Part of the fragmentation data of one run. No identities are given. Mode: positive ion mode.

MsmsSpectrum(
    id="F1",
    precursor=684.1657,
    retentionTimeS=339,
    mz=[120.0833, 498.1520, 499.1545, 519.1459, 521.1405, 522.1432, 539.1506, 540.1489, 550.1811, 579.1473, 580.1456, 592.1763, 593.1676, 594.1684, 595.1724, 596.1744, 612.1801, 613.1887, 616.1804, 638.1571, 639.1747, 654.1733, 655.1785, 656.1691, 657.1724, 658.1744],
    intensity=[2, 7, 3, 3, 46, 17, 7, 4, 2, 8, 3, 3, 3, 44, 18, 4, 13, 5, 2, 8, 2, 6, 3, 100, 39, 9]
)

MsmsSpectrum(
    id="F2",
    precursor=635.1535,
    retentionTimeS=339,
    mz=[557.1667, 558.1674, 559.1624, 573.1627, 591.1649, 603.6796, 604.1379, 614.1839, 616.0597, 616.1776, 617.1792, 618.1834, 619.1728, 624.1774, 632.1719, 633.1821, 635.1584],
    intensity=[12, 5, 2, 4, 3, 2, 5, 7, 3, 100, 44, 9, 2, 2, 12, 14, 5]
)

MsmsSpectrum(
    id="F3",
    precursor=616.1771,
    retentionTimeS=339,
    mz=[498.1505, 543.1484, 555.1678, 556.1694, 557.1635, 558.1666, 559.1702, 614.1807, 616.1774],
    intensity=[1, 1, 2, 1, 33, 13, 3, 7, 100]
)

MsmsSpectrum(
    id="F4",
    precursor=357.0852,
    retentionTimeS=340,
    mz=[97.9662, 115.9786, 133.9895, 152.0005, 262.9189, 299.9074, 325.0776, 326.0786, 329.0612, 336.0746, 337.0749, 346.0764],
    intensity=[57, 36, 31, 19, 49, 16, 43, 20, 28, 16, 100, 35]
)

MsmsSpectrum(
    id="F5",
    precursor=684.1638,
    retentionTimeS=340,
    mz=[498.1509, 499.1533, 500.1671, 519.1476, 521.1404, 522.1417, 523.1481, 535.1592, 539.1477, 540.1546, 550.1771, 579.1458, 580.1487, 592.1690, 593.1718, 594.1703, 595.1704, 596.1763, 612.1760, 613.1818, 616.1710, 617.1893, 638.1577, 639.1591, 654.1703, 655.1708, 656.1697, 657.1710, 658.1741],
    intensity=[8, 4, 3, 4, 55, 22, 4, 3, 9, 3, 3, 10, 4, 3, 4, 49, 20, 4, 11, 6, 4, 2, 8, 4, 8, 3, 100, 46, 10]
)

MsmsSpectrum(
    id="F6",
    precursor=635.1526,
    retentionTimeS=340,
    mz=[557.1641, 558.1682, 604.1625, 614.1749, 615.1810, 616.1789, 617.1813, 618.1859, 631.1302, 632.1686, 633.1783, 635.1537],
    intensity=[12, 5, 2, 7, 3, 100, 37, 8, 2, 5, 7, 5]
)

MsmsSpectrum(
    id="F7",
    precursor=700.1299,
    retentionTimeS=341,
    mz=[614.1314, 628.1489, 631.1280, 644.0075, 654.1266, 655.1339, 663.1287, 663.6310, 664.1328, 670.1428, 671.1451, 672.1354, 673.1392, 674.1363, 688.1484, 689.1581, 690.1450, 691.1487, 692.1528],
    intensity=[2, 3, 2, 3, 5, 3, 7, 7, 2, 8, 4, 100, 38, 10, 5, 3, 99, 36, 8]
)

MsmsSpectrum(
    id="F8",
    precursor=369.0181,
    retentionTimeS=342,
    mz=[97.9681, 115.9787, 129.9956, 133.9900, 148.0049, 152.0004, 247.9322, 316.0734, 323.0650, 325.0755, 328.0686, 329.0620, 334.0834, 336.0728, 337.0737, 338.0701, 346.0793, 348.0804],
    intensity=[31, 26, 5, 14, 7, 8, 6, 11, 7, 17, 6, 19, 5, 8, 100, 7, 40, 5]
)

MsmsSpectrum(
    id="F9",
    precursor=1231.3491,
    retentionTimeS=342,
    mz=[498.1503, 571.1794, 572.1842, 597.1589, 613.1747, 614.1782, 615.1697, 616.1732, 617.1780, 618.1790, 1229.3534, 1231.3488],
    intensity=[4, 18, 6, 3, 7, 2, 100, 49, 13, 2, 7, 49]
)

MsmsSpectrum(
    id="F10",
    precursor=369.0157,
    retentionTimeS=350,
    mz=[97.9688, 115.9761, 133.9906, 152.0006, 193.9451, 247.9339, 310.0775, 313.9374, 316.0735, 325.0750, 329.0609, 330.0590, 330.3885, 337.0728, 346.0802],
    intensity=[56, 16, 24, 15, 13, 11, 12, 11, 16, 25, 31, 14, 12, 100, 21]
)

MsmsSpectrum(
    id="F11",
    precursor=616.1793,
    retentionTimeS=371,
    mz=[455.9911, 475.9990, 498.1525, 509.1992, 540.0045, 555.1613, 557.1640, 558.0193, 558.1679, 559.1749, 572.1467, 573.1404, 614.1773, 616.1774],
    intensity=[1, 2, 1, 2, 4, 1, 24, 1, 10, 3, 4, 1, 8, 100]
)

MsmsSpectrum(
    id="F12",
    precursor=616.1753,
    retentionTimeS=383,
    mz=[477.9846, 540.0077, 555.1705, 557.1662, 558.0131, 558.1730, 614.1840, 616.1757],
    intensity=[2, 6, 4, 32, 2, 12, 11, 100]
)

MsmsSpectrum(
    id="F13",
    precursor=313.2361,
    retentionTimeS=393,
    mz=[105.0342, 149.0615, 290.9002, 292.9062, 308.9055, 313.2358],
    intensity=[8, 17, 6, 6, 5, 100]
)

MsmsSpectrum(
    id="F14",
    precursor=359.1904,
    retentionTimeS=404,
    mz=[97.9682, 110.9697, 111.9851, 115.9801, 128.9861, 146.9964, 165.0078, 165.0265, 166.0152, 169.0212, 183.0334, 185.0516, 196.0394, 201.0432, 203.0595, 210.0578, 211.0585, 214.0525, 236.0745, 241.0740, 247.0644, 253.9062, 254.0824, 262.9200, 265.0753, 287.0940, 320.8853, 341.1793, 342.1813, 359.1906],
    intensity=[4, 3, 4, 7, 4, 7, 4, 4, 3, 3, 7, 4, 4, 6, 5, 3, 4, 5, 5, 4, 10, 5, 6, 7, 5, 3, 4, 94, 20, 100]
)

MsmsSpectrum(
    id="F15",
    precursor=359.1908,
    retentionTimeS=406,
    mz=[97.9678, 110.9753, 111.9820, 115.9780, 123.0128, 128.9879, 133.9888, 146.9965, 148.0050, 155.0361, 165.0098, 166.0132, 183.0322, 191.0384, 197.0475, 201.0468, 202.0467, 203.0558, 215.0612, 219.0551, 229.0741, 235.0653, 236.0698, 241.0735, 242.0834, 243.0919, 247.0655, 248.0715, 254.0804, 262.9179, 265.0755, 266.0871, 269.0860, 341.1801, 342.1837, 359.1896],
    intensity=[3, 3, 3, 4, 4, 7, 6, 4, 5, 3, 3, 3, 5, 3, 3, 7, 3, 5, 3, 6, 3, 5, 4, 4, 3, 3, 5, 4, 7, 3, 11, 3, 3, 92, 19, 100]
)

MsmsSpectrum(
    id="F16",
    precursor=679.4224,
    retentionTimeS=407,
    mz=[184.0761, 283.2614, 341.1788, 342.1834, 359.1900, 360.1933, 361.1921, 377.2005, 378.2032, 476.2370, 618.2468],
    intensity=[11, 6, 28, 10, 100, 22, 4, 57, 16, 6, 3]
)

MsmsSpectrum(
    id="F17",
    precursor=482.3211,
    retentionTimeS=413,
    mz=[184.0761, 244.0812, 275.1508, 283.2639, 284.2665, 285.2734, 339.2919, 341.3061, 342.3062, 433.1970, 482.3150],
    intensity=[5, 4, 4, 100, 21, 5, 6, 40, 11, 4, 8]
)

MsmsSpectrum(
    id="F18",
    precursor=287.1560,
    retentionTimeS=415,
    mz=[84.9596, 172.9553, 180.0818, 181.0865, 184.0759, 275.1530],
    intensity=[4, 4, 100, 23, 3, 20]
)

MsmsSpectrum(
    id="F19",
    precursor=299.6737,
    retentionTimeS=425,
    mz=[86.0987, 98.9824, 104.1070, 112.9912, 124.9985, 131.0020, 136.9329, 139.0321, 149.0129, 154.9432, 158.0373, 158.9285, 162.9458, 163.0169, 172.9535, 180.9581, 184.0746, 190.9622, 192.9624, 198.9695, 210.9697, 212.9219, 216.9812, 217.9861, 222.9447, 228.9800, 230.9298, 246.9861, 248.9426, 249.9438, 258.0436, 266.9548],
    intensity=[13, 5, 40, 23, 10, 18, 17, 12, 18, 19, 6, 5, 15, 7, 23, 12, 100, 17, 8, 23, 13, 9, 24, 9, 6, 24, 16, 6, 16, 5, 8, 14]
)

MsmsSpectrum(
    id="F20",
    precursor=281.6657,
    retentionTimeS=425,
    mz=[86.0953, 98.9832, 104.1074, 105.1093, 112.9909, 118.9202, 125.0011, 131.0022, 136.9317, 139.0302, 148.0366, 149.0139, 150.0390, 154.9434, 162.9466, 163.0159, 167.0250, 172.9531, 180.9569, 184.0738, 185.0786, 190.9648, 192.9577, 193.9449, 198.9681, 210.9682, 216.9787, 217.9859, 226.0132, 228.9784, 240.0309, 244.0265, 246.9917, 258.0458, 258.9159, 269.9192],
    intensity=[16, 3, 49, 3, 21, 4, 16, 25, 24, 8, 4, 12, 4, 26, 14, 4, 6, 14, 16, 100, 6, 14, 4, 5, 28, 6, 27, 5, 3, 19, 5, 4, 8, 5, 3, 7]
)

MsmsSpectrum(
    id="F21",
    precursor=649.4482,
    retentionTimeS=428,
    mz=[184.0728, 633.1774, 647.1967, 649.4496],
    intensity=[24, 4, 6, 100]
)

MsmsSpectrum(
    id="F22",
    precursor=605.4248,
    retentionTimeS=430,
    mz=[184.0733, 473.3066, 605.4231],
    intensity=[12, 2, 100]
)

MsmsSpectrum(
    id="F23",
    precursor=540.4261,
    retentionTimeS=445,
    mz=[102.0914, 104.1078, 123.1165, 184.0751, 283.2634, 284.2663, 340.3221, 341.3257, 342.3315, 366.3342, 538.3885, 540.4260],
    intensity=[12, 10, 21, 33, 22, 4, 100, 21, 4, 12, 11, 30]
)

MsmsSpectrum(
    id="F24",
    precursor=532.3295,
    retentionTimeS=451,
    mz=[102.0917, 311.2319, 311.2956, 312.2996, 313.3035, 408.3495, 532.3296],
    intensity=[10, 2, 100, 17, 2, 9, 35]
)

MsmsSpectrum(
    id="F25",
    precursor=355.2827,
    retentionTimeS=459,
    mz=[217.0741, 267.1632, 285.1716, 303.1839, 317.1814, 335.1918, 355.2839],
    intensity=[6, 4, 9, 31, 12, 10, 100]
)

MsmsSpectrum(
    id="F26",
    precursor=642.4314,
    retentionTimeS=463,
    mz=[283.2625, 642.4279],
    intensity=[5, 100]
)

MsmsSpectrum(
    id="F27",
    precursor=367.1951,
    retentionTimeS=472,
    mz=[56.9653, 123.0129, 141.0244, 149.0157, 184.0755, 227.0586, 267.0854, 329.1917, 367.1960],
    intensity=[5, 10, 4, 4, 4, 4, 4, 4, 100]
)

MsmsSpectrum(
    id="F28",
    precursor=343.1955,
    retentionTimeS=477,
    mz=[97.9680, 105.0009, 111.0001, 123.0154, 141.0277, 146.9965, 148.0069, 153.0215, 157.0163, 158.0280, 165.0049, 184.0727, 201.0400, 202.0502, 211.0632, 229.0759, 241.0745, 264.2721, 281.1080, 343.1955],
    intensity=[3, 3, 2, 3, 3, 3, 2, 3, 3, 2, 2, 4, 8, 3, 7, 5, 2, 3, 2, 100]
)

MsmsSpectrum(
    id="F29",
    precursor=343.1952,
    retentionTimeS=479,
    mz=[105.0347, 129.9944, 137.0278, 141.0228, 146.9986, 148.0049, 163.0802, 167.0379, 169.0560, 171.0347, 183.0365, 184.0756, 197.0476, 201.0456, 203.0607, 211.0652, 215.0621, 229.0768, 233.1219, 241.0742, 263.0891, 269.1041, 337.2022, 343.1955],
    intensity=[2, 2, 4, 2, 2, 3, 2, 2, 2, 2, 3, 3, 2, 5, 2, 5, 2, 4, 3, 3, 2, 2, 5, 100]
)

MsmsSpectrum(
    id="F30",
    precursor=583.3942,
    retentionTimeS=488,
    mz=[402.8427, 519.2550, 558.0162, 580.3833, 583.3947],
    intensity=[2, 1, 3, 2, 100]
)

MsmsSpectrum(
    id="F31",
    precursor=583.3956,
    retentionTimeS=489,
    mz=[184.0770, 558.0214, 580.3774, 581.3686, 583.3942],
    intensity=[2, 2, 2, 2, 100]
)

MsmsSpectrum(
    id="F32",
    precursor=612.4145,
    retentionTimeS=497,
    mz=[447.3036, 557.1595, 612.4160],
    intensity=[2, 3, 100]
)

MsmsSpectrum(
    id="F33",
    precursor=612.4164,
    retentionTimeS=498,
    mz=[389.2502, 557.1547, 612.4139],
    intensity=[1, 2, 100]
)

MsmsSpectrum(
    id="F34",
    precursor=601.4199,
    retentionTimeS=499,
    mz=[117.0927, 146.9840, 301.2134, 302.2150, 313.1987, 329.0866, 331.2079, 345.2119, 389.2482, 447.2908, 519.2646, 543.3439, 567.2772, 599.3511],
    intensity=[36, 24, 100, 22, 24, 15, 24, 21, 37, 19, 16, 27, 17, 15]
)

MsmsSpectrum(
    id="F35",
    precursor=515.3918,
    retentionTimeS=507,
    mz=[180.9585, 184.0743, 198.9671, 216.9769, 244.1418, 248.1480, 253.1439, 258.0418, 264.2683, 265.2713, 362.2633, 362.7592, 371.2645, 371.7681, 372.2652, 380.2676, 380.7735, 400.8376, 512.3019, 513.2798, 515.3916],
    intensity=[3, 2, 2, 4, 2, 3, 4, 8, 9, 3, 11, 5, 18, 13, 4, 10, 5, 2, 3, 2, 100]
)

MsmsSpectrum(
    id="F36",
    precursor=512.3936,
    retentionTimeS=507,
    mz=[198.9679, 216.9780, 258.0403, 264.2685, 265.2719, 362.2612, 362.7632, 363.2664, 371.2658, 371.7656, 380.2737, 380.7717, 389.7742, 436.2164, 510.2733],
    intensity=[12, 18, 25, 33, 9, 52, 35, 11, 100, 42, 51, 27, 12, 10, 9]
)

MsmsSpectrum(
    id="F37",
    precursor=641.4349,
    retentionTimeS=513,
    mz=[283.2654, 311.2955, 331.2037, 447.2938, 620.7477, 639.3925, 641.4355],
    intensity=[4, 1, 1, 1, 1, 2, 100]
)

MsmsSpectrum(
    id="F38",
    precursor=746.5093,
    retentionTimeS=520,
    mz=[95.0859, 97.0650, 107.0872, 109.1028, 119.0868, 120.9663, 121.1016, 123.1173, 133.1018, 135.1167, 145.9982, 164.0077, 184.0737, 185.0749, 203.1774, 279.2664, 308.2946, 361.2733, 362.2768, 385.2722, 387.2859, 390.2755, 463.2266, 464.2231, 583.5067, 601.5186, 602.5218, 603.5297, 605.4929, 605.5381, 606.4910, 609.5198, 703.4646, 704.4703, 705.4771, 746.5064],
    intensity=[6, 6, 6, 5, 7, 21, 7, 5, 5, 6, 7, 39, 100, 9, 5, 13, 5, 55, 8, 11, 10, 7, 8, 6, 8, 14, 40, 13, 14, 14, 9, 10, 50, 23, 5, 51]
)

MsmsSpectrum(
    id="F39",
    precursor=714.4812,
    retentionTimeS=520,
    mz=[81.0709, 184.0733, 239.2391, 263.2354, 337.2770, 575.4230, 575.5020, 576.5077, 577.5108, 714.4796],
    intensity=[4, 39, 6, 5, 3, 4, 69, 22, 5, 100]
)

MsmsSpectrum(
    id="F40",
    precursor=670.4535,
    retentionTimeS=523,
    mz=[184.0696, 283.2645, 284.2645, 311.2574, 311.2923, 668.6085, 670.4529],
    intensity=[3, 8, 2, 2, 4, 3, 100]
)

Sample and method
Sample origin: Mus musculus
Acquired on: impact
Preparation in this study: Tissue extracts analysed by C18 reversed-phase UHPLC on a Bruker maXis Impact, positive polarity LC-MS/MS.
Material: cervix
Treatment: GBS colonization
Method: C18 RP-UHPLC positive maXis Impact
Tags: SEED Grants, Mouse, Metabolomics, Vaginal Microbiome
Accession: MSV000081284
